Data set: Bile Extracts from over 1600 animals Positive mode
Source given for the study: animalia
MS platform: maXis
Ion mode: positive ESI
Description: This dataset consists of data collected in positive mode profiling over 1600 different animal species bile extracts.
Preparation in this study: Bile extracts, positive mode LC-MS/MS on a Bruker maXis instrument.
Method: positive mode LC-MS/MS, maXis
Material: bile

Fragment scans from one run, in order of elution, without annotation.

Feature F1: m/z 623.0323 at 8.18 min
- > 70 %: 540.0059; 623.0285
- 30–70 %: 477.9865; 558.0118
- 10–30 %: 475.9963; 393.9693; 455.9896; 621.1036; 413.9808; 331.9505

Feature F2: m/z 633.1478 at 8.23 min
- > 70 %: 633.1470
- ≤ 10 %: 357.0660; 301.0544; 299.0602; 225.0499; 227.0371; 300.0592; 356.0653; 355.0700; 224.0648

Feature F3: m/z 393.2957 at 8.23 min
- > 70 %: 393.2920
- 10–30 %: 281.1764; 225.0458; 184.0814; 227.0453; 391.2177
- ≤ 10 %: 104.1028; 350.2594; 171.0255; 231.9726

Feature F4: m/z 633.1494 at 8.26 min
- > 70 %: 633.1470
- ≤ 10 %: 300.0602; 413.2745; 299.0764; 355.0704; 301.0658; 223.0697; 413.2410; 286.0141; 357.0617

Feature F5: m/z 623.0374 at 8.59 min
- > 70 %: 540.0084; 623.0308
- 30–70 %: 558.0144; 477.9898
- 10–30 %: 413.9775; 455.9875; 393.9706; 475.9975; 541.0074; 415.9687

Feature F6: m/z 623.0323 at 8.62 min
- > 70 %: 540.0016; 623.0322
- 30–70 %: 477.9860; 558.0205
- 10–30 %: 475.9939; 331.9533; 393.9670; 413.9737; 455.9895; 415.9709

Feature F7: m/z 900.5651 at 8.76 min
- > 70 %: 832.5775; 773.5069; 649.5223; 146.9800
- 30–70 %: 833.5909; 650.5273; 774.5016
- 10–30 %: 834.5754; 184.0703; 775.5154

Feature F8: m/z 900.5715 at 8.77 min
- > 70 %: 832.5839; 649.5160
- 30–70 %: 833.5928; 773.5150; 146.9821; 650.5215
- 10–30 %: 774.5076; 834.5818; 651.5123; 184.0739

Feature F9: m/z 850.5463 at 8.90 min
- > 70 %: 146.9801; 184.0696; 782.5676
- 30–70 %: 783.5673; 723.4940; 599.5001
- 10–30 %: 577.5129; 724.4967; 724.4677; 782.4343

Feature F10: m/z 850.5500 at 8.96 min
- > 70 %: 146.9818; 782.5652; 184.0727
- 30–70 %: 723.4882; 599.4990
- 10–30 %: 783.5735; 600.5006; 577.5215; 724.4926; 578.5334

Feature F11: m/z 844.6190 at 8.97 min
- > 70 %: 146.9816; 184.0743
- 30–70 %: 785.5439
- 10–30 %: 783.5667; 782.5513; 599.4783; 661.5607; 774.5303; 600.4958; 786.5403

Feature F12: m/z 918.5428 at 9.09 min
- > 70 %: 782.5676
- 30–70 %: 146.9828; 723.4837; 783.5787; 599.5045
- 10–30 %: 599.4854; 724.5030; 577.5271; 780.5596; 783.4849

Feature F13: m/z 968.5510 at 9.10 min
- > 70 %: 832.5837; 649.5129
- 30–70 %: 773.5045; 833.5742; 146.9813; 774.5205; 650.5120
- 10–30 %: 783.5536; 834.5778; 775.5228

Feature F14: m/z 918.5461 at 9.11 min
- > 70 %: 782.5512
- 30–70 %: 146.9814; 783.5620; 723.5012; 599.5031; 723.4745; 724.5035
- 10–30 %: 600.5098; 577.5117; 784.5706

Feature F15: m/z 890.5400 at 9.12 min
- > 70 %: 832.5959; 146.9813; 649.5150
- 30–70 %: 833.5862; 773.5045; 774.5138; 650.5266
- 10–30 %: 834.5980; 627.5257; 651.5263

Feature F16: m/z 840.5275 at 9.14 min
- > 70 %: 184.0726
- 30–70 %: 146.9838
- 10–30 %: 782.5712; 723.4932; 599.5035; 783.5527; 185.0749
- ≤ 10 %: 838.2050; 600.5002; 837.1837

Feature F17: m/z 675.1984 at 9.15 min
- > 70 %: 675.1957
- 10–30 %: 357.0645; 299.0674
- ≤ 10 %: 355.0632; 358.0775; 167.0626; 225.0522; 374.0780; 361.0208; 239.0963

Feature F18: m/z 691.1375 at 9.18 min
- > 70 %: 691.1370
- ≤ 10 %: 223.0607; 225.0448; 299.0627; 357.0640; 227.0411; 356.0643; 301.0575; 355.0719; 300.0572

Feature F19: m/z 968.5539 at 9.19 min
- > 70 %: 832.5791; 146.9798
- 30–70 %: 833.5884; 649.5123; 773.5075; 782.5699
- 10–30 %: 834.5930; 774.5153; 650.5126; 783.5663

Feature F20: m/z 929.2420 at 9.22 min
- > 70 %: 929.2490
- ≤ 10 %: 832.5829; 790.5264; 782.5563; 146.9814; 355.0677; 724.4949; 833.5938; 649.5312; 783.5751

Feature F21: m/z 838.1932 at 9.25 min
- > 70 %: 184.0724
- 10–30 %: 146.9805; 838.1984
- ≤ 10 %: 185.0762; 651.5185

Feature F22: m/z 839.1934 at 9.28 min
- > 70 %: 184.0727
- 30–70 %: 837.1876; 839.1959
- 10–30 %: 146.9819; 782.5650
- ≤ 10 %: 723.4986; 599.5022; 185.0758; 239.0942; 357.0619

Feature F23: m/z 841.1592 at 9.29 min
- > 70 %: 841.1539
- 30–70 %: 184.0753
- 10–30 %: 146.9811; 839.1962; 838.1917; 782.5704; 837.1986; 783.5759; 723.4893; 599.4922

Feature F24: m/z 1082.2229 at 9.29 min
- > 70 %: 1082.2250
- 10–30 %: 832.5720; 782.5658; 1080.2609
- ≤ 10 %: 1079.2595; 783.5762; 1078.2686; 1079.1886; 808.5946; 1077.1718

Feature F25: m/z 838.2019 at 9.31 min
- > 70 %: 184.0724
- 30–70 %: 838.1989; 146.9789; 782.5660
- 10–30 %: 299.0632; 599.5052; 723.4949; 651.5257; 239.0965; 355.0737

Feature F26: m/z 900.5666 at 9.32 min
- > 70 %: 832.5812; 146.9802
- 30–70 %: 649.5190; 773.5104; 833.5879
- 10–30 %: 774.5105; 650.5259; 782.5726; 783.5652; 775.5303

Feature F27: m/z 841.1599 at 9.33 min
- > 70 %: 841.1580
- 30–70 %: 782.5635; 146.9829; 839.2000; 184.0740
- 10–30 %: 838.1946; 599.4997; 723.4919; 577.5193; 783.5624

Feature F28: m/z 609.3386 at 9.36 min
- > 70 %: 609.3407
- 10–30 %: 167.0510; 283.2634; 607.3250
- ≤ 10 %: 299.0636; 283.2366; 149.0434; 607.4951; 544.2663; 344.9657

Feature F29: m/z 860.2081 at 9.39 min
- > 70 %: 857.2074; 858.2057
- 30–70 %: 856.2083
- 10–30 %: 860.2083
- ≤ 10 %: 857.0270

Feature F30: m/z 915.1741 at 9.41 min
- > 70 %: 915.1771
- 30–70 %: 146.9837; 782.5635
- 10–30 %: 783.5643; 723.4976; 599.5027
- ≤ 10 %: 780.5701; 600.5091; 856.2222; 599.4569

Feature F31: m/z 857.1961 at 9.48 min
- > 70 %: 857.1862
- 30–70 %: 855.2060
- 10–30 %: 146.9843; 790.5346; 788.5167
- ≤ 10 %: 855.0941; 791.5276; 673.5213; 674.5208; 789.4792

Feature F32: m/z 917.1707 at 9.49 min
- > 70 %: 782.5609; 917.1688
- 30–70 %: 915.1813; 146.9817; 599.4987; 723.4969; 783.5721
- 10–30 %: 915.2700; 577.5074; 724.5011

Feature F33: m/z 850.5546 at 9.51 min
- > 70 %: 146.9821
- 30–70 %: 782.5675; 599.5011; 723.4918; 783.5704
- 10–30 %: 783.5521; 577.5251; 724.5008; 724.4531; 600.4962

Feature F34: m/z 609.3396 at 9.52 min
- > 70 %: 609.3392
- 30–70 %: 607.4864
- 10–30 %: 283.2665; 607.4266
- ≤ 10 %: 216.9219; 607.3491; 606.4442; 606.4850; 336.9881; 181.1398

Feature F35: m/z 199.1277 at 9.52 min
- > 70 %: 181.1141
- 10–30 %: 169.0787; 182.1195; 123.0393
- ≤ 10 %: 171.0749; 183.1132; 169.0431; 155.0254; 95.0743; 153.0882

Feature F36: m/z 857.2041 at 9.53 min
- > 70 %: 857.2028; 855.2119
- 10–30 %: 146.9810; 788.5078; 790.5278; 673.5297; 677.5518; 675.5425
- ≤ 10 %: 798.5220; 791.5513

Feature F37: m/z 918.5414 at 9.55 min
- > 70 %: 782.5681
- 30–70 %: 146.9811; 783.5786; 916.1716; 915.1733; 723.4979
- 10–30 %: 599.4984; 724.5036; 600.4712; 577.5245

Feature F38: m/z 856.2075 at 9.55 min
- > 70 %: 856.2074
- 30–70 %: 146.9836
- 10–30 %: 788.5177; 790.5111; 132.1052; 673.5027; 784.5745; 675.5377; 789.5621; 788.4803

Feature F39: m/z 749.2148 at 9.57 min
- > 70 %: 749.2147
- 10–30 %: 184.0759
- ≤ 10 %: 361.0306; 356.0673; 357.0754; 299.0604; 355.0677; 359.0273; 216.9251; 225.0393

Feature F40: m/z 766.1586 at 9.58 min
- > 70 %: 766.1588
- 30–70 %: 184.0721; 164.0071
- 10–30 %: 120.9670; 627.5409; 185.0767
- ≤ 10 %: 357.0699; 186.0747; 226.9513; 605.5452

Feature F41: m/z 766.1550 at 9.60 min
- > 70 %: 766.1557
- ≤ 10 %: 164.0079; 184.0722; 357.0640; 355.0624; 120.9640; 625.5130; 356.0623; 300.0663; 223.0646

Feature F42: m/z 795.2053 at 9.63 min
- > 70 %: 184.0723
- 30–70 %: 795.1982
- 10–30 %: 146.9815; 613.5128
- ≤ 10 %: 737.5135; 237.0762; 793.2295; 591.5392; 735.4775; 185.0749

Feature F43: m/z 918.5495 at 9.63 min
- > 70 %: 782.5673
- 30–70 %: 146.9808; 783.5591; 723.4881; 916.1741; 915.1793
- 10–30 %: 600.5006; 577.5276; 599.4977; 724.4894

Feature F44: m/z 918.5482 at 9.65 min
- > 70 %: 782.5660; 146.9812
- 30–70 %: 783.5681; 723.5062; 915.1678; 599.5106
- 10–30 %: 916.1730; 724.5009; 915.1105; 577.5095

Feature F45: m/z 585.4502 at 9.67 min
- > 70 %: 585.4489
- ≤ 10 %: 529.3853; 530.3864; 158.9607; 200.9446; 582.4971; 200.9666; 162.0467; 135.0005; 255.2192

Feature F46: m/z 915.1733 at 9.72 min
- > 70 %: 915.1787
- 30–70 %: 782.5569
- 10–30 %: 146.9831; 783.5609; 599.4995; 724.5010; 723.4747
- ≤ 10 %: 226.9478; 577.5103; 780.5206

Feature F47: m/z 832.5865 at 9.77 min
- > 70 %: 146.9811; 649.5129
- 30–70 %: 773.5025; 832.5870; 650.5207
- 10–30 %: 774.5167; 627.5342; 651.5231; 341.3089; 226.9483

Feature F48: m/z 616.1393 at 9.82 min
- > 70 %: 616.1418
- 30–70 %: 358.0689
- 10–30 %: 301.0601; 240.0984; 239.0922; 357.0623; 241.0933; 216.9160; 359.0632; 356.0778

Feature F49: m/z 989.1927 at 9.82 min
- > 70 %: 989.1841
- 30–70 %: 782.5575; 783.5773
- 10–30 %: 930.2048; 216.9193; 146.9741; 599.5029; 929.2198; 226.9485; 723.5060

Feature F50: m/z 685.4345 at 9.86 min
- > 70 %: 685.4348

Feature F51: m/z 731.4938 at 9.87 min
- > 70 %: 687.4418; 686.4382
- 10–30 %: 688.4501
- ≤ 10 %: 686.3327; 184.0729; 689.4363

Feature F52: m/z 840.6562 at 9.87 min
- > 70 %: 840.6567
- 10–30 %: 226.9538; 146.9812; 782.5814; 783.5716; 184.0761
- ≤ 10 %: 782.5214; 362.9325; 723.4951; 362.8870

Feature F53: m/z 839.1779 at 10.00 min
- > 70 %: 839.1842
- 30–70 %: 226.9521
- 10–30 %: 146.9826; 158.9613; 362.9174; 430.9198; 299.0569; 355.0645; 782.5953; 599.4962

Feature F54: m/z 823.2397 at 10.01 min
- > 70 %: 823.2368
- 10–30 %: 299.0636; 355.0654
- ≤ 10 %: 300.0594; 226.9515; 356.0718; 429.0930; 359.0294; 360.0283; 357.0673

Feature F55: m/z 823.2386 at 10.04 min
- > 70 %: 823.2359
- 30–70 %: 184.0734
- 10–30 %: 299.0592; 226.9535; 356.0715; 146.9827; 357.0456; 158.9664; 264.2609; 169.0502

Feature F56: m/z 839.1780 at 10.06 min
- > 70 %: 839.1769
- 30–70 %: 226.9493
- 10–30 %: 146.9842; 299.0638; 355.0661; 184.0730; 223.0655
- ≤ 10 %: 356.0676; 359.0291; 285.0061

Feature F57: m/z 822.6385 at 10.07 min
- > 70 %: 822.6425
- 10–30 %: 184.0695
- ≤ 10 %: 146.9813; 226.9517; 216.9200; 285.0082; 759.5271; 301.0573; 359.0211; 685.4360

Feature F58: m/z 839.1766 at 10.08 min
- > 70 %: 839.1736
- 30–70 %: 226.9507
- 10–30 %: 355.0665; 299.0602; 223.0639
- ≤ 10 %: 184.0662; 301.0573; 357.0746; 359.0260; 225.0460

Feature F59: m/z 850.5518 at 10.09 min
- > 70 %: 848.6603
- 30–70 %: 782.5675; 599.4984; 783.5681; 146.9827; 723.4902
- 10–30 %: 724.4810; 577.5157; 226.9429; 600.5048

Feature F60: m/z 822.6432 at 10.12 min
- > 70 %: 822.6386
- ≤ 10 %: 146.9764; 184.0728; 226.9474; 264.2638; 686.4420; 216.9175; 573.4780; 158.9593; 185.0719

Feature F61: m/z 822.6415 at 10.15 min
- > 70 %: 822.6402
- ≤ 10 %: 184.0741; 226.9450; 756.5247; 146.9786; 759.5212; 216.9238; 344.8568; 635.5448; 639.4666

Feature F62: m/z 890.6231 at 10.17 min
- > 70 %: 822.6420
- 30–70 %: 823.6459
- 10–30 %: 824.6523; 649.4965
- ≤ 10 %: 226.9477; 146.9824; 822.4590; 844.6248; 216.9220; 756.5424

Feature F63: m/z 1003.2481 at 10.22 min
- > 70 %: 1003.2463
- 10–30 %: 355.0682; 356.0704; 299.0605
- ≤ 10 %: 371.0985; 357.0653; 359.0262; 373.0849; 223.0650; 372.1006

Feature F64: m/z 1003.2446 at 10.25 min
- > 70 %: 1003.2437
- 10–30 %: 355.0674
- ≤ 10 %: 356.0716; 299.0615; 357.0659; 371.0973; 359.0275; 372.1010; 429.0803; 300.0639

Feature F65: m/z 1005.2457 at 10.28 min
- > 70 %: 1005.2562; 1003.2467
- 10–30 %: 226.9497
- ≤ 10 %: 146.9799; 1003.0113; 431.0868; 372.1071; 782.5208; 355.0412; 464.9282

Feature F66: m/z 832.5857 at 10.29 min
- > 70 %: 649.5129; 146.9817
- 30–70 %: 832.5891; 773.4955; 650.5195
- 10–30 %: 226.9519; 627.5088; 649.4422; 184.0721; 651.5142

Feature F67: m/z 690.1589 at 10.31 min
- > 70 %: 690.1553
- 30–70 %: 361.0255
- 10–30 %: 362.0285; 360.0280; 239.0951; 359.0277; 167.0602; 226.9477; 225.0398; 357.0540

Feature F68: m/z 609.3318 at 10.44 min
- > 70 %: 609.3355
- 10–30 %: 283.2647; 226.9520; 270.9798; 285.0088; 200.9607; 283.2359; 299.0446; 134.9981
- ≤ 10 %: 311.2871

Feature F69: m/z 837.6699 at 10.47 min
- > 70 %: 837.6613; 226.9535
- 10–30 %: 184.0704; 146.9799; 362.9299; 430.9168; 651.5328; 650.5199; 294.9177; 158.9607

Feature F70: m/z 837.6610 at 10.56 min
- > 70 %: 226.9514; 837.6696
- 10–30 %: 158.9650; 430.9135; 146.9811; 362.9294; 294.9414; 650.5180; 184.0732; 651.5256

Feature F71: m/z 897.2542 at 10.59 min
- > 70 %: 897.2576
- 10–30 %: 357.0648; 299.0670; 832.5920; 359.0328; 649.5076; 355.0653; 356.0610; 300.0623; 226.9471

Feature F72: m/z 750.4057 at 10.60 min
- > 70 %: 709.3787
- 30–70 %: 711.3804; 710.3807
- 10–30 %: 712.3773
- ≤ 10 %: 616.5613; 710.2769

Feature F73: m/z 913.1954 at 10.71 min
- > 70 %: 913.1934
- 10–30 %: 299.0576; 355.0718; 356.0611; 373.0743; 226.9446; 357.0718; 359.0309
- ≤ 10 %: 146.9801; 286.9998

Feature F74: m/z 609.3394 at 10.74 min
- > 70 %: 609.3350
- 10–30 %: 200.9531; 283.2647; 607.5159; 135.0031
- ≤ 10 %: 283.2291; 270.9776; 200.9208; 268.9496; 158.9621

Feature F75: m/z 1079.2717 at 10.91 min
- > 70 %: 1079.2687; 1077.2664
- 10–30 %: 299.0656; 357.0652; 135.0020; 808.5739
- ≤ 10 %: 433.0873; 361.0327; 356.0460; 356.0737

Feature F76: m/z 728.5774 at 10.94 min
- > 70 %: 660.5853
- 30–70 %: 661.5955; 662.6050
- 10–30 %: 685.4384; 663.6140
- ≤ 10 %: 682.5627; 660.4799; 662.4991; 660.3248; 663.5460

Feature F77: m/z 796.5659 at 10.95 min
- > 70 %: 660.5933
- 30–70 %: 662.5973; 661.5923
- 10–30 %: 184.0741; 660.4899; 662.5314; 663.6138; 661.4997; 226.9562
- ≤ 10 %: 109.0920

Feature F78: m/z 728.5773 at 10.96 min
- > 70 %: 660.5869
- 30–70 %: 661.5836
- 10–30 %: 685.4456; 662.5988; 226.9509; 686.4325; 663.5906
- ≤ 10 %: 660.4772; 158.9637; 685.3770

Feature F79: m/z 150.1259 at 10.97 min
- > 70 %: 107.0720; 150.1286
- 30–70 %: 122.0919
- 10–30 %: 111.0909; 120.0837; 148.1128

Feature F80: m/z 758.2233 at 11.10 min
- > 70 %: 299.0594; 184.0734
- 30–70 %: 359.0287; 167.0556; 239.0938; 225.0405; 355.0680; 300.0610
- 10–30 %: 415.0381; 360.0254

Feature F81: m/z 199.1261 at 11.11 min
- > 70 %: 181.1155
- 10–30 %: 169.0781; 182.1168; 169.0407
- ≤ 10 %: 156.1697; 173.0396; 155.0510; 183.1078; 153.0482

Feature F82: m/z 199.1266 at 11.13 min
- > 70 %: 181.1153
- 10–30 %: 169.0774; 181.0849
- ≤ 10 %: 182.1196; 153.0438; 155.0552; 154.0551; 183.1036; 139.0323

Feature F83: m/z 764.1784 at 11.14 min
- > 70 %: 184.0732
- 30–70 %: 764.1814
- 10–30 %: 226.9509; 299.0612; 167.0510; 239.0970
- ≤ 10 %: 301.0659; 240.0993; 417.0312; 300.0630

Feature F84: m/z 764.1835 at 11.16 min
- > 70 %: 184.0737
- 10–30 %: 226.9513; 764.1873
- ≤ 10 %: 301.0539; 185.0657; 158.9643; 361.0235; 359.0153; 761.6063; 218.9243

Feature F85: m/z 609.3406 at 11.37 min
- > 70 %: 609.3372
- 10–30 %: 283.2598; 135.0011; 270.9769
- ≤ 10 %: 268.9516; 134.9681; 200.9592; 607.4701; 167.0611; 255.2160

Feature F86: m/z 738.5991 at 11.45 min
- > 70 %: 670.6048
- 30–70 %: 671.6119
- 10–30 %: 674.6022
- ≤ 10 %: 672.5995; 671.4923

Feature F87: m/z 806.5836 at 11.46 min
- > 70 %: 670.6119
- 30–70 %: 184.0740; 671.6186
- 10–30 %: 146.9811; 670.5307; 672.6125; 749.5048; 674.6060
- ≤ 10 %: 226.9525; 625.5148

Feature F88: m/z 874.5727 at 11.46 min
- > 70 %: 158.9637; 226.9509
- 30–70 %: 670.6094
- 10–30 %: 671.6088; 146.9824; 808.5872
- ≤ 10 %: 158.9243; 749.5046; 809.5834; 625.5041

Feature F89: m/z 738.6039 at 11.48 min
- > 70 %: 670.6079
- 30–70 %: 671.6117
- 10–30 %: 674.6042; 672.6142
- ≤ 10 %: 184.0759; 226.9530; 672.5626; 672.5120

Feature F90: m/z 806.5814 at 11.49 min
- > 70 %: 670.6054
- 30–70 %: 184.0724; 671.6185; 146.9831
- 10–30 %: 674.6001; 672.5856; 670.4788; 226.9445
- ≤ 10 %: 625.5148; 674.5372

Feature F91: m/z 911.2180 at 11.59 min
- > 70 %: 911.2111; 239.0906
- 30–70 %: 299.0602; 356.0718; 355.0664; 225.0414; 359.0222; 226.9521; 430.0947; 431.0741

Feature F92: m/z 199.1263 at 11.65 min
- > 70 %: 181.1155
- 10–30 %: 169.0763; 169.0406; 182.1168
- ≤ 10 %: 155.0268; 171.0247; 139.0553; 123.0339; 183.1158; 183.0965

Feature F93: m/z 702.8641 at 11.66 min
- > 70 %: 226.9501
- 30–70 %: 158.9619
- 10–30 %: 362.9212; 294.9352
- ≤ 10 %: 227.9575

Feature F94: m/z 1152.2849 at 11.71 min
- > 70 %: 1152.2920
- 30–70 %: 355.0654
- 10–30 %: 356.0697; 373.0889; 226.9541; 359.0274; 361.0279; 299.0610; 429.0787; 447.1133

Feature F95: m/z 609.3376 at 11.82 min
- > 70 %: 609.3405
- 30–70 %: 283.2595
- 10–30 %: 135.0021; 158.9641; 132.9839; 204.0595; 284.2574; 607.3376; 270.9727; 226.9477

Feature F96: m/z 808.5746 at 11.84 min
- > 70 %: 184.0727
- 10–30 %: 146.9812; 226.9531
- ≤ 10 %: 625.5162; 185.0750; 749.5088; 158.9714; 750.5084; 603.5200

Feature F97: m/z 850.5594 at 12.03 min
- > 70 %: 146.9819
- 30–70 %: 782.5624; 599.4955; 226.9511
- 10–30 %: 783.5742; 723.4868; 600.5095; 577.5139; 724.4979; 164.9892

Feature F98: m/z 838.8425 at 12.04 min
- > 70 %: 226.9505
- 10–30 %: 362.9223; 430.9044; 294.9427
- ≤ 10 %: 158.9602; 184.0697; 184.0383; 835.5924; 294.9065; 227.9615

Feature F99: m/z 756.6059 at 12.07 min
- > 70 %: 184.0733
- 10–30 %: 688.6062; 226.9525
- ≤ 10 %: 146.9780; 689.6214; 690.6267; 312.0461

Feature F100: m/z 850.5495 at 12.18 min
- > 70 %: 146.9805; 782.5554
- 30–70 %: 184.0717; 783.5665; 723.4908; 599.5008
- 10–30 %: 724.4991; 600.4987; 577.5157; 784.5775

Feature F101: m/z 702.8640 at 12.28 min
- > 70 %: 184.0721
- 30–70 %: 226.9503
- 10–30 %: 362.9207
- ≤ 10 %: 158.9638; 430.9130; 294.9374; 185.0720

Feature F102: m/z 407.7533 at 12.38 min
- > 70 %: 355.1904
- 30–70 %: 335.1678
- 10–30 %: 337.1830; 353.1713; 163.0162; 356.1947; 184.0723; 354.1913; 336.1687; 282.8803

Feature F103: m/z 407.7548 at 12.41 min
- > 70 %: 355.1914
- 30–70 %: 335.1670; 163.0146
- 10–30 %: 353.1786; 337.1834; 356.2008; 184.0721; 181.0262; 336.1765; 333.1495

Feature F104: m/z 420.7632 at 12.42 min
- > 70 %: 335.1635
- 30–70 %: 355.1933; 163.0150
- 10–30 %: 184.0723; 336.1669; 333.1531; 353.1687; 337.1782; 124.9993; 357.2178

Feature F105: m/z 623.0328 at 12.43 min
- > 70 %: 623.0303; 540.0054
- 30–70 %: 477.9841; 558.0146
- 10–30 %: 475.9929; 455.9882; 393.9698; 331.9548; 541.0059; 415.9676

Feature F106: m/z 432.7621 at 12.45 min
- > 70 %: 359.1662
- 30–70 %: 184.0777
- 10–30 %: 163.0157; 266.9145; 124.9982; 357.1616; 358.1689; 339.2079; 98.9870; 181.0258

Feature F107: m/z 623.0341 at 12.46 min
- > 70 %: 540.0057; 623.0308
- 30–70 %: 477.9898; 558.0151; 475.9953
- 10–30 %: 393.9702; 455.9820; 413.9780; 415.9694; 331.9531

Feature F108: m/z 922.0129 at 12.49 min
- > 70 %: 922.0129
- 10–30 %: 301.1362
- ≤ 10 %: 302.1521; 790.0034; 266.9092; 643.9940; 657.9885; 336.8056; 282.8886; 184.0683

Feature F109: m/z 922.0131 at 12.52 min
- > 70 %: 922.0116
- 10–30 %: 301.1357
- ≤ 10 %: 302.1334; 789.9830; 603.5095; 622.0363; 282.8995; 294.9065; 797.5353; 678.9822

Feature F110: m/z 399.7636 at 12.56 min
- > 70 %: 133.9704; 151.9805
- 30–70 %: 115.9601
- 10–30 %: 339.2160; 131.9688; 256.0054; 184.0719
- ≤ 10 %: 113.9659; 149.9890; 177.9844

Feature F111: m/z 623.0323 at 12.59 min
- > 70 %: 540.0058; 623.0319
- 30–70 %: 477.9890; 558.0157
- 10–30 %: 475.9946; 393.9688; 455.9860; 413.9771; 541.0068; 415.9702

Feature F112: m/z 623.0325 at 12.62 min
- > 70 %: 540.0057; 623.0308
- 30–70 %: 477.9886; 558.0192
- 10–30 %: 475.9931; 393.9688; 455.9871; 413.9777; 415.9724; 331.9529

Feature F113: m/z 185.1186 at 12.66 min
- > 70 %: 131.9728; 148.9633
- 30–70 %: 113.9617; 136.9508; 116.9719; 97.9668; 132.9634
- 10–30 %: 118.9669; 150.9578; 154.9573

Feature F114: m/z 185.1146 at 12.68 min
- > 70 %: 131.9719; 116.9718; 113.9622
- 30–70 %: 97.9687; 148.9755; 136.9530
- 10–30 %: 159.9683; 132.9660; 149.9764; 140.1438

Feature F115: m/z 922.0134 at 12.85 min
- > 70 %: 922.0135
- 10–30 %: 301.1396
- ≤ 10 %: 789.9935; 301.0969; 302.1227; 677.9892; 789.9517; 837.5391; 682.6998; 668.2999

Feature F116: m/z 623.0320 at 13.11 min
- > 70 %: 540.0064; 623.0317
- 30–70 %: 477.9893; 558.0196
- 10–30 %: 393.9696; 475.9929; 455.9885; 413.9774; 415.9713; 331.9533

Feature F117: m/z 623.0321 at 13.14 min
- > 70 %: 540.0063; 623.0323
- 30–70 %: 477.9896
- 10–30 %: 558.0181; 393.9697; 475.9935; 455.9858; 413.9772; 415.9692; 331.9527

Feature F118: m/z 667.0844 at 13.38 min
- > 70 %: 622.0291
- 10–30 %: 623.0308; 621.9252
- ≤ 10 %: 540.0009; 477.9814; 558.0065

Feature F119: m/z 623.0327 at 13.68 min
- > 70 %: 540.0058; 623.0307
- 30–70 %: 477.9898; 558.0171
- 10–30 %: 475.9931; 455.9880; 393.9700; 413.9752; 415.9725; 541.0116
